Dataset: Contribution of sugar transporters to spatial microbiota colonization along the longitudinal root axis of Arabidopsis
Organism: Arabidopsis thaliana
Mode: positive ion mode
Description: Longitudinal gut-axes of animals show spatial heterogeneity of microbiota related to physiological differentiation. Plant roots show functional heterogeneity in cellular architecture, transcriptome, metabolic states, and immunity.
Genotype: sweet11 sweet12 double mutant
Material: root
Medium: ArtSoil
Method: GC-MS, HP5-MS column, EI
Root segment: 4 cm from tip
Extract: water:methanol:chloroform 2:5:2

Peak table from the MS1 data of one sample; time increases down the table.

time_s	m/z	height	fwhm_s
1147	205.0	2.8e3	3
1147	475.0	1.8e3	2
1148	415.0	5.7e3	2
1148	369.1	5.1e3	2
1148	326.9	4.0e3	2
1148	265.0	3.3e3	2
1148	399.0	2.2e3	2
1148	145.0	1.9e3	2
1148	339.0	1.8e3	2
1148	371.1	1.7e3	2
1148	327.9	1.6e3	2
1148	489.0	1.6e3	2
1148	328.9	1.2e3	2
1148	162.9	1.1e3	4
1148	534.9	1.0e3	1
1148	431.1	8.2e3	2
1148	267.0	6.4e3	2
1148	401.0	4.8e3	2
1148	505.1	4.7e3	2
1148	325.0	3.5e3	2
1148	416.0	2.7e3	2
1148	279.0	2.3e3	2
1148	417.0	2.1e3	2
1148	460.9	1.9e3	1
1148	577.1	1.6e3	2
1148	192.0	1.4e3	3
1148	458.9	1.1e3	2
1148	265.9	1.1e3	2
1148	248.9	1.3e3	2
1148	578.2	1.0e3	2
1156	361.1	1.4e3	3
1159	91.0	2.1e3	3
1159	129.0	3.0e3	3
1159	206.1	1.3e3	3
1160	203.0	2.1e3	2
1160	116.0	1.4e3	3
1160	81.0	1.3e3	3
1160	101.0	2.0e3	2
1160	205.0	2.0e3	3
1160	145.0	1.2e3	3
